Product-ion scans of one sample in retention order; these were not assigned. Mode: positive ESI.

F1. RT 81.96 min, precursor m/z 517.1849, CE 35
strong (>30%): 291.1757 323.2366
medium (5-30%): 161.0186 499.4792
weak (<5%): 177.0752 199.0822 471.2274 507.5635

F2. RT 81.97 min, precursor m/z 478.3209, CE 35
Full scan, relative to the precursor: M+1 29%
strong (>30%): 329.3085 434.4255 435.3900 449.4407
medium (5-30%): 285.1935 300.2433 330.4020 433.4466 450.4590
weak (<5%): 258.2604 286.2549 301.3442 307.1387 314.2439 391.3660 405.4344 406.4332 407.3512 419.3004

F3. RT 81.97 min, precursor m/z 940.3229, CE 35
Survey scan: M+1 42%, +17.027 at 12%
strong (>30%): 662.1938 667.4244 733.0048 750.3688 754.7489 801.0101 803.0165 819.1934 864.5156 878.0765 880.6342 903.6639 921.4889
medium (5-30%): 531.6437 539.5200 625.8018 680.6197 681.3655 729.6397 874.8874 922.7567 925.6092

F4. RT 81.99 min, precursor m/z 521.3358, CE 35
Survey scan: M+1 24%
strong (>30%): 185.0403 503.4171
medium (5-30%): 184.3252

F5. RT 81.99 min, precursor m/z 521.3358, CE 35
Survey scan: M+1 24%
strong (>30%): 185.0348 503.4512
medium (5-30%): 186.0252 504.4559

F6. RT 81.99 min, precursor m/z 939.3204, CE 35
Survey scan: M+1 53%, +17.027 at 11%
strong (>30%): 662.2123 680.0696 800.3431 831.2415 877.5010 881.8453 920.7542
medium (5-30%): 353.3605 541.3198 542.2680 560.1995 591.2397 643.4760 665.2413 695.2629 720.6982 758.4617 801.9042 879.1995 894.4945 895.8964 924.1319

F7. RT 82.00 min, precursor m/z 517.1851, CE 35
strong (>30%): 291.1255 323.1449
medium (5-30%): 161.0912 498.4769 499.5038
weak (<5%): 199.0470 295.0789 329.2664 393.2265 485.3884 507.9852

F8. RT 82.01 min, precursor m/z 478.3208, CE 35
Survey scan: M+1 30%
strong (>30%): 329.2934 434.3459 435.4352 449.4033
medium (5-30%): 258.2395 285.1900 300.2987 330.3806 448.5444 450.4434
weak (<5%): 272.2518 286.3440 299.1443 301.2727 314.2372 391.3823 405.3954 406.4707 407.4800 419.4311 459.3991 463.4721

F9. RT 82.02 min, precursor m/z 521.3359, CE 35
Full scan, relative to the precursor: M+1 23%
strong (>30%): 185.0656 503.4338
weak (<5%): 184.1779

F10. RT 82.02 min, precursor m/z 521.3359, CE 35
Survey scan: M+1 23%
strong (>30%): 185.0134 503.4471
medium (5-30%): 186.0654 504.4914

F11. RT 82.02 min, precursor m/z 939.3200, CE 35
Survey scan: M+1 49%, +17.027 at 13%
strong (>30%): 542.2004 662.1409 680.2078 753.7933 799.6771 800.4890 808.6376 809.7952 818.0385 920.6392
medium (5-30%): 373.8280 420.1730 421.4896 441.0920 498.2601 667.3441 680.8888 749.5385 802.4777 825.5837 878.4128 921.3642

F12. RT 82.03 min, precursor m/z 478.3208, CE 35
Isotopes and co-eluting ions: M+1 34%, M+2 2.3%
strong (>30%): 329.2812 434.3831 435.4049 449.4028
medium (5-30%): 285.2071 300.3074 448.4270 450.4297
weak (<5%): 258.1757 272.1835 286.3035 301.2294 391.3967 405.4350 407.4523 462.4690

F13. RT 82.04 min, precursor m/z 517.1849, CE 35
strong (>30%): 291.2384 323.1757
medium (5-30%): 160.9828 498.6976 499.5224
weak (<5%): 199.0806 329.1019 387.3400 393.2349 459.1717 471.3325 485.3659 502.2707 508.5665

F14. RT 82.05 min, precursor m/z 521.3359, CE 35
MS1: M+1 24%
strong (>30%): 185.1262 503.4493
weak (<5%): 184.1704

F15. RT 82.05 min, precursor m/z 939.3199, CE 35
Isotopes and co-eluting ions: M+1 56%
strong (>30%): 524.4208 542.3856 662.2401 680.1046 801.1415 808.4930 920.5889
medium (5-30%): 471.4848 637.6575 663.1874 692.3479 698.1021 772.4262 783.7176 790.2972 800.3399 852.0032 878.8279 881.6987 888.9263 895.1686 921.7805

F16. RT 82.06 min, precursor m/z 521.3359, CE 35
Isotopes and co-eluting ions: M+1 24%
strong (>30%): 185.0440 503.4510
medium (5-30%): 504.4532
weak (<5%): 186.1218

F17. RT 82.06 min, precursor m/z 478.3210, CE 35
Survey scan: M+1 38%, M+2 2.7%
strong (>30%): 329.2996 434.3335 435.4851 449.4114
medium (5-30%): 258.1522 285.2328 300.2289 330.3183 448.3837 450.4453
weak (<5%): 286.2827 301.3257 314.2822 391.3416 405.3712 406.3924 407.3917 419.4361 420.4375 462.5207

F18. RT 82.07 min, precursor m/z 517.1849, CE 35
strong (>30%): 291.1311 323.1696
medium (5-30%): 161.0851 498.5380 499.4612
weak (<5%): 177.0324 279.2755 329.1046 379.3626 392.2198 429.3932 471.2396 501.2820 507.7707

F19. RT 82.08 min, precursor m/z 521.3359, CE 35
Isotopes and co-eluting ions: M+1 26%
strong (>30%): 185.0510 503.5075
weak (<5%): 184.0286 502.5723

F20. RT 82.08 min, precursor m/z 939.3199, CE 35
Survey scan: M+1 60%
strong (>30%): 800.2984 801.3233 920.6797
medium (5-30%): 436.3983 512.5823 525.3201 541.8265 542.4697 596.2269 679.6346 680.2778 696.2888 709.0291 811.7792 817.6391 818.5173 830.0233 836.4097 876.7097 882.9417 893.7213 921.5739

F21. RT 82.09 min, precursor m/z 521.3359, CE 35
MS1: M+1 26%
strong (>30%): 185.0090 503.4330 504.5835
medium (5-30%): 186.1085

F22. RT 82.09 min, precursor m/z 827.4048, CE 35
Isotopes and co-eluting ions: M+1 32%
strong (>30%): 311.2478 791.6094 808.3408 809.4472
medium (5-30%): 293.3642 310.2459 313.2151 401.2785 439.3749 443.3712 462.9443 481.4428 499.4247 515.5481 531.5099 557.5158 643.5527 679.6170 696.6415 697.3741 790.5475 810.2877

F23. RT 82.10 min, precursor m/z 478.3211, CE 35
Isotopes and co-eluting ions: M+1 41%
strong (>30%): 329.2953 434.3576 449.4529
medium (5-30%): 285.1687 300.3023 330.3087 435.4157 448.4440 450.4418
weak (<5%): 258.2562 286.2257 301.2634 391.2443 405.3657 419.3998 463.5231

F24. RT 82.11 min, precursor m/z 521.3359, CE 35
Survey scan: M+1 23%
strong (>30%): 185.0285 503.4368
medium (5-30%): 184.3297

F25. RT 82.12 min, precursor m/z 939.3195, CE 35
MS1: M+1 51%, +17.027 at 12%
strong (>30%): 662.1784 680.1167 800.3878 818.3351 920.6866
medium (5-30%): 542.3424 560.1727 629.4671 636.3090 661.1412 663.7313 698.1187 699.3104 732.8179 742.2042 765.4796 772.4230 775.4513 785.3198 881.8166 885.0953 921.5175

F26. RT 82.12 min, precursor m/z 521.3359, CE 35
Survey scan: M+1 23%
strong (>30%): 185.0194 503.4408
medium (5-30%): 186.1155 504.4456

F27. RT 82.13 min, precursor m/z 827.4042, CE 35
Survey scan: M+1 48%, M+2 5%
strong (>30%): 311.1270 791.4936 808.5760 809.5607
medium (5-30%): 443.4814 453.3346 481.5289 485.5312 489.3106 507.4511 513.4137 515.4906 539.3188 569.5507 643.6271 645.2405 661.7377 679.4462 696.3094 697.2896 715.6653 790.4009

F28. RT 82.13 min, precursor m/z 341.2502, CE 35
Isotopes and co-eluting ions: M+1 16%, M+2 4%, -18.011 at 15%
strong (>30%): 323.2848
medium (5-30%): 247.2736
weak (<5%): 109.0580 121.1141 135.1148 149.0491 161.0721 217.2433 231.1804 245.2317 305.2970

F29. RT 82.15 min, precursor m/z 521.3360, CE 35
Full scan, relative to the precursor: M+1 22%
strong (>30%): 185.0233 503.5042

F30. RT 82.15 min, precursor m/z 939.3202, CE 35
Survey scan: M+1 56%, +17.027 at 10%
strong (>30%): 662.4477 680.1224 800.2665 801.3088
medium (5-30%): 403.3864 461.7057 521.8349 535.7950 542.2744 563.6070 681.1141 698.2274 733.1275 740.5303 773.4479 774.5036 818.1479 819.3380 893.6530 907.5459 920.6713 921.3967

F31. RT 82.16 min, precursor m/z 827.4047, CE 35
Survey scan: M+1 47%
strong (>30%): 809.5324
medium (5-30%): 310.1479 311.2336 381.4361 383.4591 453.4235 499.5580 611.4081 643.6140 669.5159 679.5346 715.5247 773.8256 791.4923 808.4140
weak (<5%): 359.1705 440.0247 539.5671 642.9341 687.5569 790.7606 795.6830

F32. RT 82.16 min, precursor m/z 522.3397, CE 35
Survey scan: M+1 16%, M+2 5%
strong (>30%): 185.0313 503.4217
medium (5-30%): 186.0441 504.4793

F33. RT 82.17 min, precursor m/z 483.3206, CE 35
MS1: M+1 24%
strong (>30%): 185.0282 465.3763

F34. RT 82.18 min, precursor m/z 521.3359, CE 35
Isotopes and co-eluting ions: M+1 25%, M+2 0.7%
strong (>30%): 184.9938 503.4210

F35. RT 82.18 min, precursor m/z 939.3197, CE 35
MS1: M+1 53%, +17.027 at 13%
strong (>30%): 800.2184 801.1318
medium (5-30%): 496.4078 497.5134 542.4465 543.3860 635.4711 662.1608 680.2658 774.3503 791.4155 818.4280 920.3677 921.9114
weak (<5%): 541.7988 559.9493 654.2067 681.2110 775.5172 817.5317 822.6598 895.5808

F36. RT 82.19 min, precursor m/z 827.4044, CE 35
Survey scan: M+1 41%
strong (>30%): 311.1703 808.6866 809.5463
medium (5-30%): 310.1749 385.1928 389.4355 453.5054 481.3734 569.4359 643.4428 660.4064 696.8062 790.8530 791.6324
weak (<5%): 470.0675 499.5501 557.4233 641.4272 678.6835 679.3907 733.6918 763.4671

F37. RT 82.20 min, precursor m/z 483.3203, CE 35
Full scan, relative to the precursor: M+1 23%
strong (>30%): 185.1506 465.4054

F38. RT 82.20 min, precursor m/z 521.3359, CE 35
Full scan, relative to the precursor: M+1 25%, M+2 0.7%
strong (>30%): 185.0601 503.4573
medium (5-30%): 186.1283 504.4520

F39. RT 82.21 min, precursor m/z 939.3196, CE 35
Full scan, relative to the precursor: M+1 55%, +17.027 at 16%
strong (>30%): 800.2904 801.4531
medium (5-30%): 542.1754 560.2654 662.2116 663.5220 680.2032 772.6944 774.1945 818.3135 920.4188 921.5663
weak (<5%): 443.7628 524.3094 634.3049 635.4492 654.0143 694.2373 750.0571 775.3026 819.4133 861.0369

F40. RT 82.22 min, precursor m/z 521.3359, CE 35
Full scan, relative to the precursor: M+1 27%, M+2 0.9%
strong (>30%): 185.0323 503.5795
medium (5-30%): 502.9728

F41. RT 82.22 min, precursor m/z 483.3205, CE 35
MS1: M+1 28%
strong (>30%): 185.1104 465.3951

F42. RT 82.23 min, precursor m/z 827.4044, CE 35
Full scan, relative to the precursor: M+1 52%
strong (>30%): 311.2023 791.6059 808.8444 809.5591
medium (5-30%): 333.2883 373.4091 471.5398 481.5325 499.5402 515.4748 533.5051 569.4009 611.5226 643.5757 661.3328 697.6772 733.3445 781.7402 790.2801
weak (<5%): 453.4971 678.3312 745.6411

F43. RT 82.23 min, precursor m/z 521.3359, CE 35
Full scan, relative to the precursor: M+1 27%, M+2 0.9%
strong (>30%): 185.0200 503.4876 504.5405
medium (5-30%): 186.0786

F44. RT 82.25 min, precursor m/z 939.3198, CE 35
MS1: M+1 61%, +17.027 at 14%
strong (>30%): 680.2514 800.2724 801.3846
medium (5-30%): 662.2280 681.3303 774.1453 818.2138 920.5704
weak (<5%): 560.0359 634.3466 635.3643 636.3131 654.4382 663.3094 698.1193 765.6456 772.3434 783.2316 819.4057 921.3362 924.4926

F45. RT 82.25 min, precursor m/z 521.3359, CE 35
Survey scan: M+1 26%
strong (>30%): 184.9894 503.4370

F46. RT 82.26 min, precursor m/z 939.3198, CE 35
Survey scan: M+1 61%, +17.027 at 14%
strong (>30%): 681.3271 801.3293
medium (5-30%): 662.3780 663.2896 765.4239 783.3433 800.2539 802.3699 819.3582 820.4543 903.4167 921.5210
weak (<5%): 525.2153 560.0857 679.9893 682.2586 762.4788 797.6813 818.5519 907.2033 909.8878 927.6943

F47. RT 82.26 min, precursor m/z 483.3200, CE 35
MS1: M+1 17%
strong (>30%): 185.0945 465.3629

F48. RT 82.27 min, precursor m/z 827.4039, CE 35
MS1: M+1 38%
strong (>30%): 809.4625
medium (5-30%): 311.2122 329.1887 499.5483 551.7650 569.4000 643.5682 660.9037 679.6253 790.6068 791.4864 808.5891
weak (<5%): 295.2501 310.0692 371.3037 391.3633 483.4518 513.3934 545.5808 661.5692 721.5348 781.1165

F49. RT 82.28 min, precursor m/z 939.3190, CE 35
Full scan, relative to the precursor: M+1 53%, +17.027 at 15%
strong (>30%): 800.2759 801.3177
medium (5-30%): 680.2137 681.4351 772.3671 774.3648 818.3018 819.2100
weak (<5%): 542.2035 662.1777 663.1708 758.9778 920.7459 921.6773

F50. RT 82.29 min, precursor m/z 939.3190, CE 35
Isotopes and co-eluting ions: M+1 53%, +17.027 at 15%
strong (>30%): 800.6093 801.2957
medium (5-30%): 663.0751 680.3040 681.3528 682.3703 775.3419 783.3519 797.5139 802.3441 819.2954 903.6946 921.2685
weak (<5%): 557.4399 560.4211 561.6093 698.3395 699.3909 772.8195 815.2804 820.1973 876.7899

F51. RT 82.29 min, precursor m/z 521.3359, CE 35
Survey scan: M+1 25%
strong (>30%): 185.0047 503.4529

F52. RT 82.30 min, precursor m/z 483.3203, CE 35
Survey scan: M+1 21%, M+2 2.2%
strong (>30%): 185.0294 465.3844

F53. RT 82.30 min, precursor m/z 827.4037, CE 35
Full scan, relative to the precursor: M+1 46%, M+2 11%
strong (>30%): 791.5594 808.7136 809.4959
medium (5-30%): 287.2743 311.0552 340.2306 389.3381 399.2740 481.3875 499.4888 557.3353 569.5171 660.7544 661.6192 679.4055 687.5950 696.8106 697.5162 715.6353 733.5453 751.5521 773.6647

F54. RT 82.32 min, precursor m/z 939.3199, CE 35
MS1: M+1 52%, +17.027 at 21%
strong (>30%): 800.2918 801.3575
medium (5-30%): 662.3199 680.2133 681.2712 774.3813 818.2934 819.3964
weak (<5%): 542.1404 560.3518 584.9467 634.5302 698.2298 775.4299 920.5964 921.6639

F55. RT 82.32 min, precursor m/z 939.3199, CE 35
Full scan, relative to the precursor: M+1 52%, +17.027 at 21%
strong (>30%): 801.2966
medium (5-30%): 662.2360 663.1598 681.2176 775.5440 783.1255 800.3266 802.3913 818.9409 903.4732 921.4233
weak (<5%): 561.3438 655.2313 680.3566 682.3300 699.5911 765.4050 773.4005 797.4731 814.9876 819.6469 885.3701

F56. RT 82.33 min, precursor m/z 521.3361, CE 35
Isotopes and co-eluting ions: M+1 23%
strong (>30%): 185.0826 503.4565

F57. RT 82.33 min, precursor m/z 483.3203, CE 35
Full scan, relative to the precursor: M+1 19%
strong (>30%): 465.3814
medium (5-30%): 185.1283

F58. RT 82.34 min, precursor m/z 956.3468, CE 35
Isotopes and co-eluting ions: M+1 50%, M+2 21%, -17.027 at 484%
strong (>30%): 598.8714 679.5871 807.4037 825.3244 883.8360 937.6882
medium (5-30%): 327.3088 402.1349 459.3903 491.3332 501.4211 611.4816 658.6002 681.4863 780.3832 808.4157 826.7019 833.3281 837.4161 879.6074 924.1506 940.4081

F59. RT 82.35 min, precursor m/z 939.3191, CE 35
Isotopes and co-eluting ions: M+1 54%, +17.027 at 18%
strong (>30%): 680.2037 800.2375 801.3265
medium (5-30%): 681.2336 774.1080 818.2055 819.3149
weak (<5%): 496.2822 542.1720 560.1512 634.2680 662.3382 698.1968 772.2097 775.5074 903.2108

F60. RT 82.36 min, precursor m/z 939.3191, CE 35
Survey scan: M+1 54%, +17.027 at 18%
strong (>30%): 801.3255
medium (5-30%): 663.3344 680.3500 681.3195 775.3901 800.4350 802.3835 819.3586 903.3659 921.2782
weak (<5%): 560.1025 635.4103 659.4769 662.3900 682.2798 774.4052 809.5062 814.9840 818.2451 922.0079

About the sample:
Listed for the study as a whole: Petroselinum crispum, blank sample
MS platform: LTQ-FT (Thermo Fisher Scientific)
Sample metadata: treatment: cultivation shelf grown, 15N labeled; organism: Petroselinum crispum; cultivar: Paramount; tissue: root
Dataset: LC-MS analysis of parsley
Accession: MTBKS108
